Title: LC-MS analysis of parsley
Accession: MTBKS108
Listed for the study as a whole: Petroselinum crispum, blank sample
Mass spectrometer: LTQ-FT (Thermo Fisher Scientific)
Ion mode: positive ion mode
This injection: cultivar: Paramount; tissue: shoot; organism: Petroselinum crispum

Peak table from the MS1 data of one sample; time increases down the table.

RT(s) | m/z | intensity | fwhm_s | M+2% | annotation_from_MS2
3053 | 301.0706 | 2.0e5 | 23 | - |
3056 | 549.1108 | 3.0e5 | 20 | 3 |
3058 | 549.1226 | 8.8e6 | 18 | 3 |
3058 | 1097.2417 | 9.1e5 | 15 | 18 |
3075 | 857.2143 | 1.5e5 | 15 | 11 |
3095 | 466.2646 | 1.7e5 | 24 | - |
3101 | 607.1658 | 6.4e5 | 13 | 5 |
3102 | 751.2067 | 2.0e6 | 17 | 7 | C26H43N2O21S+
3102 | 693.1661 | 5.1e5 | 15 | 6 |
3107 | 866.4959 | 6.0e5 | 13 | 9 |
3107 | 557.2805 | 4.1e5 | 11 | - |
3107 | 442.2646 | 3.7e5 | 16 | 3 |
3107 | 689.3229 | 3.3e5 | 11 | 7 |
3107 | 425.2381 | 2.0e5 | 14 | - |
3107 | 849.4700 | 1.6e5 | 13 | 10 |
3109 | 664.3134 | 1.5e5 | 15 | - |
3109 | 876.4286 | 1.4e5 | 13 | - |
3117 | 721.2330 | 1.1e6 | 13 | 7 |
3117 | 425.0926 | 2.4e5 | 15 | - |
3117 | 598.2706 | 1.7e5 | 15 | - |
3123 | 695.1806 | 1.9e6 | 16 | 6 |
3138 | 827.2023 | 4.7e5 | 15 | 11 |
3152 | 797.1912 | 7.4e5 | 16 | 9 |
3152 | 535.1908 | 2.6e5 | 14 | 3 |
3186 | 1021.3183 | 2.6e5 | 15 | 17 |
3194 | 635.1598 | 8.4e5 | 14 | 5 |
3197 | 509.1652 | 1.8e5 | 15 | - |
3226 | 655.1655 | 3.9e5 | 14 | 6 |
3231 | 807.2015 | 1.5e5 | 15 | 9 |
3233 | 807.2314 | 3.0e6 | 15 | 8 |
3264 | 625.1539 | 1.7e6 | 14 | 5 |
3275 | 661.2863 | 4.1e5 | 17 | 8 |
3275 | 837.2445 | 2.4e5 | 15 | 12 |
3306 | 413.1080 | 1.5e5 | 27 | - |
3308 | 1117.2841 | 8.1e5 | 25 | 21 |
3308 | 559.1303 | 1.9e5 | 29 | - |
3310 | 559.1435 | 5.8e6 | 27 | 3 |
3310 | 395.0970 | 1.1e6 | 27 | 2 |
3310 | 617.1867 | 4.7e5 | 25 | 6 |
3310 | 951.3509 | 2.3e5 | 17 | 13 |
3311 | 747.2507 | 1.5e5 | 15 | 11 |
3313 | 654.0909 | 1.8e5 | 29 | - |
3317 | 576.1713 | 5.1e5 | 31 | 5 |
3342 | 631.2763 | 1.5e5 | 17 | 9 |
3354 | 634.2132 | 1.1e6 | 20 | 5 |
3354 | 1250.3960 | 2.1e5 | 15 | 27 |
3357 | 617.1853 | 6.3e6 | 20 | 4 |
3357 | 453.1387 | 3.1e6 | 20 | 2 |
3357 | 1233.3687 | 1.0e6 | 18 | 25 |
3357 | 1069.3198 | 6.8e5 | 17 | 20 |
3359 | 471.1496 | 1.5e6 | 20 | 2 |
3359 | 905.2727 | 4.3e5 | 16 | 14 |
3365 | 1175.3253 | 2.2e6 | 13 | 22 |
3365 | 1011.2778 | 1.1e6 | 13 | 18 |
3365 | 847.2304 | 7.2e5 | 13 | 10 |
3365 | 721.1984 | 2.2e5 | 13 | - |
3365 | 1192.3536 | 2.1e5 | 16 | 31 |
3366 | 691.1365 | 1.9e5 | 26 | - |
3366 | 865.2416 | 1.5e5 | 13 | 30 |
3372 | 614.3457 | 2.2e5 | 19 | - |
3374 | 614.3264 | 2.1e5 | 12 | - |
3374 | 691.1105 | 1.9e5 | 11 | - |
3374 | 552.8918 | 1.8e5 | 10 | - |
3374 | 562.9522 | 1.7e5 | 46 | - |
3374 | 597.1007 | 1.6e5 | 19 | - |
3374 | 750.2045 | 1.6e5 | 44 | - |
3376 | 1120.2950 | 4.2e5 | 35 | - |
3378 | 964.8255 | 1.7e5 | 46 | - |
3378 | 962.2451 | 1.5e5 | 48 | - |
3380 | 436.1240 | 3.4e5 | 39 | - |
3380 | 395.0905 | 1.9e5 | 39 | - |
3380 | 843.0971 | 1.6e5 | 48 | - |
3380 | 517.7178 | 1.6e5 | 46 | - |
3382 | 413.1078 | 2.1e6 | 39 | 2 |
3382 | 789.1560 | 2.3e5 | 35 | - |
3382 | 691.1471 | 1.7e5 | 9 | - |
3383 | 559.1439 | 8.6e6 | 39 | - |
3383 | 395.0968 | 6.6e6 | 39 | - |
3383 | 1117.2182 | 5.7e5 | 35 | 20 |
3383 | 541.1344 | 2.5e5 | 31 | - |
3383 | 552.9180 | 2.0e5 | 11 | - |
3383 | 1348.3312 | 1.9e5 | 31 | - |
3385 | 807.1993 | 8.5e5 | 33 | 11 |
3385 | 604.2032 | 2.5e5 | 33 | - |
3385 | 597.1011 | 1.6e5 | 29 | - |
3387 | 789.1870 | 3.2e6 | 33 | 9 |
3387 | 576.1715 | 1.3e6 | 40 | - |
3387 | 1183.2803 | 4.9e5 | 31 | 21 |
3387 | 559.1298 | 3.8e5 | 39 | - |
3387 | 614.3632 | 2.3e5 | 11 | - |
3387 | 552.9278 | 2.1e5 | 11 | - |
3389 | 1117.2806 | 7.5e6 | 35 | 18 |
3389 | 953.2350 | 1.7e6 | 35 | - |
3389 | 1347.3276 | 2.6e5 | 31 | - |
3389 | 1136.3186 | 1.5e5 | 40 | - |
3391 | 967.4195 | 1.5e5 | 44 | - |
3391 | 614.3312 | 1.4e5 | 9 | - |
3392 | 561.1510 | 2.8e5 | 39 | - |
3394 | 614.3369 | 2.0e5 | 13 | - |
3396 | 552.9023 | 1.8e5 | 14 | - |
3398 | 1134.3125 | 6.1e5 | 40 | - |
3400 | 614.3495 | 1.5e5 | 9 | - |
3403 | 654.0912 | 1.6e5 | 19 | - |
3407 | 631.2766 | 2.3e5 | 15 | 5 |
3418 | 833.2490 | 7.5e5 | 15 | 9 |
3418 | 473.1438 | 6.6e5 | 16 | 2 |
3427 | 1191.2820 | 3.1e5 | 17 | 25 |
3443 | 651.1555 | 1.7e5 | 206 | - |
3475 | 473.1440 | 1.4e5 | 18 | 3 |
3477 | 305.1017 | 5.6e5 | 20 | 2 |
3477 | 309.0967 | 1.9e5 | 18 | - |
3490 | 735.2111 | 1.6e6 | 16 | 7 |
3493 | 663.3012 | 1.6e6 | 14 | 6 |
3500 | 559.1445 | 3.4e5 | 29 | - |
3528 | 801.2234 | 2.1e5 | 14 | 11 |
3534 | 735.2123 | 1.7e5 | 20 | 11 |
3547 | 645.2911 | 6.5e5 | 14 | 6 |
3558 | 559.1439 | 8.5e5 | 28 | 4 |
3558 | 395.0971 | 1.5e5 | 30 | - |
3609 | 645.2902 | 1.0e7 | 16 | 5 |
3609 | 613.2662 | 2.4e5 | 16 | 8 |
3609 | 1289.5791 | 1.9e5 | 13 | 30 |
3744 | 1112.3710 | 3.1e5 | 78 | 1 |
3752 | 1112.8719 | 3.0e5 | 78 | - |
3752 | 1113.1226 | 1.9e5 | 85 | - |
3754 | 1148.8887 | 1.5e5 | 112 | - |
3764 | 1112.6207 | 3.3e5 | 86 | - |
3876 | 316.2843 | 4.5e5 | 13 | - |
3907 | 649.3423 | 3.9e5 | 15 | 6 |
3907 | 666.3692 | 1.5e5 | 15 | 7 |
3919 | 643.2756 | 3.0e5 | 15 | 6 |
4007 | 318.3000 | 2.0e5 | 12 | - |
4065 | 217.0495 | 1.7e5 | 28 | - |
4083 | 1210.6488 | 1.6e5 | 76 | - |
4103 | 1210.3979 | 1.7e5 | 81 | - |
4156 | 1003.2829 | 1.7e5 | 22 | - |
4244 | 1092.0655 | 1.7e5 | 24 | - |
4246 | 1092.3161 | 2.0e5 | 24 | - |
4260 | 583.2547 | 1.5e5 | 17 | 7 |
4271 | 247.0599 | 3.8e5 | 21 | - |
4282 | 217.0493 | 1.0e6 | 10 | - |
4287 | 218.0524 | 1.5e5 | 17 | - |
4292 | 217.0494 | 1.2e6 | 14 | 1 |
4292 | 202.0257 | 1.5e5 | 15 | - |
4293 | 243.0525 | 1.5e5 | 22 | - |
4297 | 217.0494 | 1.0e6 | 13 | - |
4303 | 677.3732 | 1.1e6 | 17 | 7 |
4303 | 694.3997 | 3.3e5 | 20 | - |
4303 | 659.3629 | 2.9e5 | 17 | 7 |
4325 | 217.0495 | 1.5e5 | 29 | - |
4345 | 387.1798 | 4.6e5 | 22 | 2 |
4345 | 790.3785 | 3.1e5 | 20 | 13 |
4345 | 404.2064 | 1.9e5 | 25 | 4 |
4347 | 811.3082 | 2.6e5 | 22 | 11 |
4347 | 425.1358 | 1.9e5 | 27 | 7 |
4372 | 469.2790 | 7.2e5 | 18 | 3 |
4372 | 487.2896 | 5.1e5 | 15 | 2 |
4372 | 504.3162 | 3.3e5 | 17 | 4 |
4372 | 325.2371 | 2.7e5 | 15 | - |
4373 | 990.5992 | 1.7e5 | 14 | 15 |
4373 | 973.5726 | 1.6e5 | 14 | 18 |
4376 | 525.2455 | 1.7e5 | 26 | 8 |
4377 | 509.2716 | 1.4e5 | 23 | - |
4386 | 691.1090 | 1.4e5 | 11 | - |
4390 | 253.0855 | 7.4e6 | 26 | 2 |
4390 | 614.3215 | 1.8e5 | 12 | - |
4390 | 962.2448 | 1.4e5 | 25 | - |
4392 | 505.1640 | 4.0e5 | 19 | 6 |
4392 | 614.3307 | 1.8e5 | 10 | - |
4392 | 691.1214 | 1.5e5 | 22 | - |
4392 | 964.8257 | 1.5e5 | 28 | - |
4392 | 552.9001 | 1.5e5 | 22 | - |
4392 | 517.7174 | 1.4e5 | 29 | - |
4392 | 519.2120 | 1.4e5 | 29 | - |
4394 | 614.3385 | 1.6e5 | 16 | - |
4399 | 599.4084 | 1.3e6 | 25 | 9 |
4428 | 615.4039 | 1.7e5 | 24 | 10 |
4436 | 259.1803 | 1.9e5 | 19 | - |
4489 | 476.2767 | 2.4e5 | 18 | 3 | LPE 18:3, C23H42NO7P [M+H]+
4503 | 317.1018 | 2.7e5 | 20 | - |
4511 | 614.3279 | 1.6e5 | 14 | - |
4514 | 552.9067 | 1.7e5 | 12 | - |
4514 | 691.1235 | 1.7e5 | 13 | - |
4516 | 735.1904 | 8.0e5 | 24 | - |
4516 | 878.2333 | 1.9e5 | 22 | - |
4517 | 287.0909 | 1.1e7 | 25 | 1 |
4517 | 573.1750 | 1.4e6 | 17 | 7 |
4517 | 600.1345 | 7.6e5 | 24 | - |
4517 | 592.1486 | 6.0e5 | 27 | - |
4517 | 477.6060 | 4.7e5 | 24 | - |
4517 | 691.1087 | 1.7e5 | 16 | - |
4519 | 203.0330 | 1.9e5 | 17 | - |
4519 | 614.3178 | 1.9e5 | 30 | - |
4519 | 964.8249 | 1.8e5 | 27 | - |
4519 | 517.7180 | 1.7e5 | 27 | - |
4519 | 552.8849 | 1.6e5 | 22 | - |
4519 | 562.9520 | 1.6e5 | 27 | - |
4519 | 962.2452 | 1.6e5 | 27 | - |
4519 | 843.0969 | 1.6e5 | 27 | - |
4519 | 519.2118 | 1.5e5 | 29 | - |
4519 | 967.4183 | 1.5e5 | 24 | - |
4519 | 328.1178 | 1.4e5 | 17 | - |
4519 | 516.9744 | 1.4e5 | 27 | - |
4519 | 750.2041 | 1.4e5 | 24 | - |
4520 | 203.0337 | 3.0e5 | 21 | - |
4520 | 878.7351 | 2.0e5 | 20 | - |
4522 | 593.1517 | 1.8e5 | 25 | - |
4522 | 691.0883 | 1.5e5 | 14 | - |
4524 | 614.3027 | 1.6e5 | 14 | - |
4524 | 552.8722 | 1.4e5 | 12 | - |
4530 | 746.2802 | 1.9e5 | 15 | - |
4530 | 535.1960 | 1.5e5 | 16 | - |
4556 | 518.3236 | 1.7e5 | 21 | 6 |
4557 | 679.3892 | 3.1e5 | 18 | 8 |
4566 | 220.1685 | 2.9e5 | 11 | 2 |
4573 | 220.1695 | 6.3e5 | 19 | - |
4578 | 220.1695 | 5.0e5 | 11 | - |
4621 | 489.2843 | 1.5e5 | 24 | 4 |
4635 | 518.3234 | 5.9e5 | 21 | 3 |
4648 | 273.1960 | 2.2e5 | 20 | - |
4673 | 1102.8186 | 5.7e5 | 22 | - |
4673 | 1102.5686 | 4.1e5 | 24 | - |
4673 | 1103.3206 | 3.5e5 | 22 | - |
4673 | 1102.3183 | 1.8e5 | 24 | - |
4695 | 359.2215 | 2.1e5 | 20 | 4 |
4696 | 478.2919 | 2.0e6 | 18 | 2 |
4696 | 341.2110 | 2.1e5 | 20 | - |
4704 | 599.4086 | 8.3e5 | 18 | 8 |
4745 | 655.3888 | 8.6e5 | 19 | 6 |
4745 | 672.4160 | 2.5e5 | 21 | 7 |
4745 | 637.3792 | 1.8e5 | 19 | 6 |
4778 | 478.2918 | 2.3e6 | 19 | 2 |
4793 | 599.4089 | 1.4e5 | 21 | - |
4801 | 234.1852 | 5.1e5 | 7 | - |
4805 | 234.1851 | 5.3e5 | 24 | 2 |
4840 | 497.3106 | 1.9e5 | 19 | 5 |
4894 | 520.3385 | 4.5e6 | 22 | 2 |
4917 | 583.4136 | 1.6e6 | 16 | 7 |
4959 | 433.2578 | 1.2e6 | 24 | 3 |
4961 | 903.4554 | 1.6e5 | 22 | 17 |
4961 | 455.2403 | 1.5e5 | 31 | - |
4964 | 355.2265 | 5.5e5 | 19 | 2 |
4964 | 373.2371 | 5.0e5 | 19 | 2 |
4964 | 471.2142 | 1.9e5 | 29 | - |
4987 | 1039.6740 | 3.4e5 | 20 | 19 |
4987 | 520.3283 | 2.7e5 | 25 | 3 |
4990 | 520.3385 | 6.1e6 | 25 | 2 |
5024 | 454.2919 | 2.4e6 | 20 | 1 |
5024 | 907.5790 | 1.4e5 | 19 | 12 |
5052 | 343.2266 | 2.0e5 | 20 | 3 |
5155 | 248.2008 | 2.3e5 | 22 | - | C16H26NO+
5163 | 301.1068 | 1.7e5 | 23 | - |
5215 | 560.1587 | 2.0e5 | 21 | - |
5216 | 244.0604 | 1.7e5 | 14 | - |
5218 | 203.0336 | 4.3e5 | 21 | - |
5219 | 271.0963 | 6.0e5 | 25 | 1 |
5222 | 203.0338 | 3.9e5 | 16 | - |
5365 | 496.3387 | 4.4e6 | 36 | 1 |
5367 | 991.6727 | 3.5e5 | 30 | - |
5415 | 522.3551 | 2.1e5 | 37 | - |
5500 | 618.4272 | 5.2e5 | 25 | 7 |
5500 | 601.4251 | 1.9e5 | 17 | 8 |
5500 | 583.4146 | 1.6e5 | 17 | 9 |
5594 | 522.3551 | 3.5e5 | 57 | - |
5637 | 618.4274 | 5.3e5 | 26 | - |
5637 | 617.4199 | 2.2e5 | 42 | - |
5639 | 583.4148 | 1.5e5 | 22 | 9 |
5682 | 663.4100 | 4.4e5 | 37 | 8 |
5682 | 645.4000 | 3.1e5 | 35 | 8 |
5688 | 698.4464 | 9.5e5 | 43 | 7 |
5690 | 719.3763 | 6.0e5 | 45 | - |
5691 | 501.3575 | 1.8e5 | 39 | 6 |
5693 | 703.4028 | 2.6e5 | 43 | - |
5695 | 720.3803 | 2.0e5 | 47 | - |
5714 | 617.4200 | 2.1e5 | 79 | 8 |
5726 | 393.2034 | 3.5e5 | 24 | 3 |
5726 | 353.2110 | 2.5e5 | 20 | - |
5726 | 371.2216 | 1.8e5 | 20 | 3 |
5726 | 731.3766 | 1.5e5 | 20 | 9 |
5728 | 710.4476 | 2.0e5 | 19 | - |
5743 | 618.4276 | 4.2e5 | 31 | 8 |
5783 | 698.4473 | 1.6e5 | 33 | 10 |
5826 | 1067.5687 | 1.5e5 | 31 | - |
5935 | 617.4205 | 1.9e5 | 57 | 8 |
5944 | 903.5265 | 3.9e5 | 23 | 15 |
5954 | 599.4087 | 1.4e6 | 58 | - |
5954 | 615.4040 | 1.1e6 | 40 | 6 |
5964 | 581.3994 | 2.3e5 | 58 | - |
5980 | 938.5620 | 8.2e5 | 26 | - |
5982 | 959.4919 | 4.8e5 | 27 | - |
5982 | 794.5057 | 1.8e5 | 20 | - |
6006 | 583.4149 | 2.9e5 | 19 | 10 |
6009 | 600.4181 | 2.7e5 | 23 | 9 |
6013 | 959.4921 | 5.4e5 | 14 | 16 |
6014 | 938.5625 | 8.5e5 | 16 | 15 |
6025 | 618.4282 | 5.3e5 | 12 | 21 |
6025 | 747.4088 | 2.2e5 | 21 | 4 |
6028 | 726.4790 | 5.1e5 | 21 | 10 |
6028 | 794.5058 | 2.6e5 | 10 | 13 |
6028 | 815.4354 | 2.1e5 | 10 | 11 |
6035 | 600.4184 | 1.5e5 | 18 | - |
6057 | 619.4341 | 7.9e5 | 11 | 7 |
6057 | 601.4259 | 2.0e5 | 11 | 9 |
6058 | 618.4274 | 1.2e6 | 15 | - |
6058 | 617.4205 | 2.5e5 | 13 | - |
6072 | 592.5486 | 1.8e5 | 16 | 9 |
6072 | 600.4186 | 1.6e5 | 17 | - |
6077 | 794.5056 | 2.8e5 | 11 | 8 |
6079 | 801.4557 | 1.6e5 | 14 | 15 |
6081 | 780.5260 | 5.0e5 | 11 | 12 |
6081 | 583.4362 | 2.2e5 | 12 | 6 |
6082 | 745.4890 | 2.8e5 | 12 | 12 |
6086 | 618.4274 | 1.3e6 | 20 | 8 |
6086 | 601.4256 | 3.6e5 | 15 | 10 |
6087 | 666.6039 | 1.9e5 | 18 | - |
6092 | 617.4204 | 2.7e5 | 21 | - |
6097 | 583.4151 | 1.5e5 | 21 | 10 |
6098 | 600.4177 | 4.2e5 | 12 | - |
6113 | 744.5046 | 5.0e5 | 14 | 11 |
6113 | 765.4349 | 1.5e5 | 23 | 7 |
6119 | 780.5264 | 3.4e5 | 18 | 11 |
6119 | 583.4362 | 1.5e5 | 18 | 8 |
6123 | 761.4843 | 2.0e5 | 15 | 10 |
6123 | 799.4405 | 1.7e5 | 15 | - |
6125 | 778.5103 | 4.9e5 | 15 | - |
6131 | 600.4183 | 1.8e5 | 29 | - |
6138 | 866.5419 | 5.8e5 | 23 | 13 |
6138 | 887.4721 | 1.6e5 | 23 | - |
6140 | 618.4284 | 3.7e5 | 26 | 8 |
6140 | 553.2954 | 2.2e5 | 13 | - |
6151 | 607.2546 | 1.9e6 | 13 | 6 |
6154 | 600.4179 | 3.3e5 | 28 | 10 |
6155 | 778.5107 | 2.2e5 | 12 | 10 |
6166 | 491.3157 | 4.3e5 | 10 | 6 |
6166 | 513.2979 | 2.0e5 | 12 | - |
6166 | 529.2718 | 1.7e5 | 12 | 9 |
6171 | 555.3108 | 3.8e5 | 11 | 7 |
6175 | 563.2653 | 7.4e5 | 13 | 4 |
6196 | 617.4192 | 3.8e6 | 16 | - |
6196 | 655.3769 | 7.7e5 | 19 | 8 |
6196 | 639.4032 | 5.2e5 | 19 | 9 |
6198 | 1255.8208 | 1.4e5 | 12 | 37 |
6200 | 616.4085 | 3.8e5 | 36 | - |
6200 | 619.4279 | 2.5e5 | 16 | - |
6213 | 584.4191 | 2.6e5 | 47 | - |
6213 | 649.4112 | 1.4e5 | 40 | - |
6215 | 602.4190 | 1.4e5 | 23 | - |
6216 | 566.4081 | 1.5e5 | 40 | - |
6228 | 583.4155 | 6.9e5 | 47 | - |
6228 | 435.2898 | 2.4e5 | 38 | - |
6230 | 601.4165 | 2.1e6 | 18 | 1 |
6230 | 615.4050 | 1.3e6 | 53 | - |
6231 | 507.3476 | 2.6e5 | 19 | - |
6231 | 602.4296 | 1.5e5 | 37 | - |
6234 | 599.4080 | 3.6e7 | 34 | - |
6238 | 565.4048 | 3.6e5 | 40 | - |
6248 | 543.2876 | 6.9e5 | 13 | 7 |
6248 | 527.3137 | 6.0e5 | 12 | 6 |
6248 | 1031.6405 | 3.5e5 | 10 | 23 |
6248 | 487.3211 | 2.5e5 | 13 | 7 |
6248 | 1026.6846 | 1.9e5 | 10 | 24 |
6249 | 505.3313 | 1.0e6 | 13 | 4 |
6249 | 536.3739 | 4.7e5 | 15 | 7 |
6249 | 550.3899 | 2.1e5 | 13 | 6 |
6251 | 609.2714 | 6.6e5 | 14 | 6 |
6255 | 585.4521 | 3.0e5 | 16 | 7 |
6260 | 926.5853 | 6.6e5 | 33 | - |
6260 | 947.5150 | 2.9e5 | 39 | 14 |
6294 | 594.5644 | 1.4e5 | 14 | 9 |
6299 | 736.4996 | 3.7e5 | 5 | - |
6299 | 757.4293 | 2.1e5 | 7 | - |
